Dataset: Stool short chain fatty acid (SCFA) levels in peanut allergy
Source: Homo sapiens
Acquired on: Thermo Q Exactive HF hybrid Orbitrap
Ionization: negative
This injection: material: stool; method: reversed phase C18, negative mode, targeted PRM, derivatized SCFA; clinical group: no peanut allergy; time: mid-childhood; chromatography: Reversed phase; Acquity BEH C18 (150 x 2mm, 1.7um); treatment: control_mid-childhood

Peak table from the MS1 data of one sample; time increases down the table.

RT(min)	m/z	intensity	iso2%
7.10	235.862	8.7e3	-
7.10	168.948	7.1e3	-
7.10	389.892	5.4e3	-
7.10	333.121	5.9e3	-
7.11	293.885	1.5e4	-
7.11	429.860	9.8e3	-
7.11	163.039	5.5e3	-
7.11	390.902	5.4e3	-
7.11	239.129	6.0e3	-
7.11	160.914	7.7e3	-
7.12	329.839	5.3e3	-
7.12	385.880	5.0e3	-
7.12	287.044	9.0e3	-
7.12	171.831	7.0e3	-
7.12	168.919	5.7e3	-
7.12	335.150	5.7e3	-
7.13	180.929	8.7e3	-
7.13	295.882	5.5e3	-
7.13	181.931	5.5e3	-
7.13	384.885	6.0e3	-
7.13	387.876	5.6e3	-
7.13	243.050	5.1e3	-
7.13	193.926	4.9e3	-
7.14	174.914	1.3e4	-
7.14	235.862	8.6e3	-
7.14	171.019	6.1e3	-
7.14	191.107	5.2e3	-
7.14	184.889	5.1e3	-
7.15	356.831	6.2e3	-
7.15	387.149	5.9e3	-
7.15	273.923	5.6e3	-
7.16	190.014	9.2e3	-
7.16	216.013	5.7e3	-
7.16	367.907	5.5e3	-
7.16	362.903	5.2e3	-
7.16	172.829	5.7e3	-
7.16	285.051	5.6e3	-
7.16	286.912	5.3e3	-
7.16	459.128	5.3e3	-
7.17	257.139	8.1e3	-
7.18	194.946	6.0e3	-
7.18	171.831	5.5e3	-
7.18	225.113	5.3e3	-
7.18	180.812	5.2e3	-
7.18	411.855	4.9e3	-
7.18	180.929	8.2e3	-
7.18	244.888	6.2e3	-
7.18	345.864	5.7e3	-
7.18	222.911	6.6e3	-
7.18	398.887	5.0e3	-
7.19	298.944	1.2e4	-
7.19	469.913	6.1e3	-
7.19	417.925	5.8e3	-
7.19	462.880	5.2e3	-
7.20	235.861	8.9e3	-
7.20	369.906	7.5e3	-
7.20	266.910	5.7e3	-
7.20	168.919	5.0e3	-
7.20	209.833	1.5e4	-
7.20	174.914	1.4e4	-
7.21	162.838	8.9e3	-
7.21	160.914	7.1e3	-
7.21	257.819	1.1e4	-
7.21	171.831	6.9e3	-
7.21	191.931	5.0e3	-
7.22	314.924	5.3e3	-
7.22	244.939	5.1e3	-
7.22	391.897	5.9e3	-
7.23	255.822	1.1e4	-
7.23	160.841	8.2e3	-
7.23	259.025	7.5e3	-
7.23	204.966	5.1e3	-
7.23	341.089	5.0e3	-
7.23	171.831	6.3e3	-
7.24	169.833	1.9e4	-
7.24	166.942	6.1e3	-
7.24	273.135	5.4e3	-
7.24	189.870	5.4e3	-
7.24	242.874	5.2e3	-
7.24	300.099	4.9e3	-
7.25	389.892	5.7e3	-
7.25	306.938	5.6e3	-
7.25	204.956	5.3e3	-
7.25	153.932	5.0e3	-
7.25	201.932	5.8e3	-
7.26	204.902	5.7e3	-
7.26	176.883	5.2e3	-
7.26	171.831	7.8e3	-
7.26	180.930	7.3e3	-
7.27	317.089	7.3e3	-
7.27	200.129	5.6e3	-
7.28	267.848	1.0e4	-
7.28	299.150	5.3e3	-
7.29	209.185	8.4e3	-
7.29	216.898	5.3e3	-
7.29	180.929	7.5e3	-
7.29	171.019	6.2e3	-
7.29	411.855	5.9e3	-
7.29	322.893	5.5e3	-
7.29	179.980	7.6e3	-
7.29	187.061	5.5e3	-
7.29	316.875	5.4e3	-
7.29	239.054	5.3e3	-
7.29	172.830	5.1e3	-
7.31	184.889	5.3e3	-
7.31	259.909	5.1e3	-
7.32	214.144	2.3e4	-
7.32	171.831	9.0e3	-
7.32	182.064	1.5e4	-
7.32	174.997	1.4e4	-
7.32	469.913	5.8e3	-
7.33	167.071	4.9e3	-
7.33	235.862	9.0e3	-
7.33	384.885	5.5e3	-
7.33	300.099	5.3e3	-
7.33	181.931	5.0e3	-
7.33	369.861	5.0e3	-
7.34	244.985	1.8e4	-
7.34	174.914	1.4e4	-
7.34	179.046	1.3e4	-
7.34	297.134	6.1e3	-
7.34	311.096	5.7e3	-
7.34	234.052	1.4e4	-
7.34	310.157	1.0e4	-
7.34	284.925	7.5e3	-
7.34	166.942	5.6e3	-
7.34	242.875	5.4e3	-
7.34	230.766	4.9e3	-
7.35	294.110	2.2e4	-
7.35	397.130	8.9e3	-
7.35	389.892	5.2e3	-
7.35	171.831	6.9e3	-
7.35	169.050	6.0e3	-
7.35	390.902	5.9e3	-
7.36	417.925	5.2e3	-
7.36	298.018	1.2e4	-
7.36	468.897	7.5e3	-
7.36	246.028	6.6e3	-
7.36	200.940	5.3e3	-
7.36	323.040	2.1e4	-
7.36	160.915	8.8e3	-
7.37	203.148	1.8e4	-
7.37	351.901	6.4e3	-
7.37	160.892	7.0e3	-
7.38	239.129	5.5e3	-
7.38	186.939	5.1e3	-
7.38	189.870	5.0e3	-
7.39	201.076	5.6e3	-
7.40	285.117	6.6e3	-
7.40	174.914	1.3e4	-
7.40	180.930	7.7e3	-
7.40	168.948	7.6e3	-
7.40	356.831	5.5e3	-
7.41	213.113	5.2e3	-
7.41	292.871	6.9e3	-
7.41	314.924	6.3e3	-
7.41	395.033	5.6e3	-
7.42	332.121	2.3e4	-
7.42	169.086	5.0e3	-
7.42	174.997	1.4e4	-
7.42	235.991	9.1e3	-
7.42	393.035	7.1e3	-
7.42	334.118	7.0e3	-
7.42	364.132	7.0e3	-
7.43	180.929	7.8e3	-
7.43	273.923	5.1e3	-
7.43	340.022	1.7e4	-
7.43	316.875	5.7e3	-
7.44	174.915	1.3e4	-
7.44	245.139	7.9e3	-
7.44	184.889	5.6e3	-
7.45	293.126	5.3e3	-
7.46	255.124	2.2e4	-
7.46	389.180	7.0e3	-
7.46	301.129	6.2e3	-
7.47	180.812	5.2e3	-
7.47	176.883	5.4e3	-
7.48	174.914	1.4e4	-
7.48	235.862	9.2e3	-
7.48	190.014	7.1e3	-
7.48	224.067	8.0e3	-
7.48	171.831	6.5e3	-
7.48	468.897	5.5e3	-
7.48	210.052	2.1e4	-
7.48	178.025	1.0e4	-
7.48	242.875	6.2e3	-
7.48	187.061	5.4e3	-
7.49	170.832	9.3e3	-
7.49	171.019	5.7e3	-
7.50	166.014	1.1e4	-
7.50	227.035	8.8e3	-
7.50	325.098	7.6e3	-
7.50	384.885	5.1e3	-
7.50	385.939	5.1e3	-
7.50	345.902	5.6e3	-
7.50	192.066	5.2e3	-
7.51	259.119	1.2e4	-
7.51	362.097	6.2e3	-
7.51	188.887	6.1e3	-
7.51	171.831	6.4e3	-
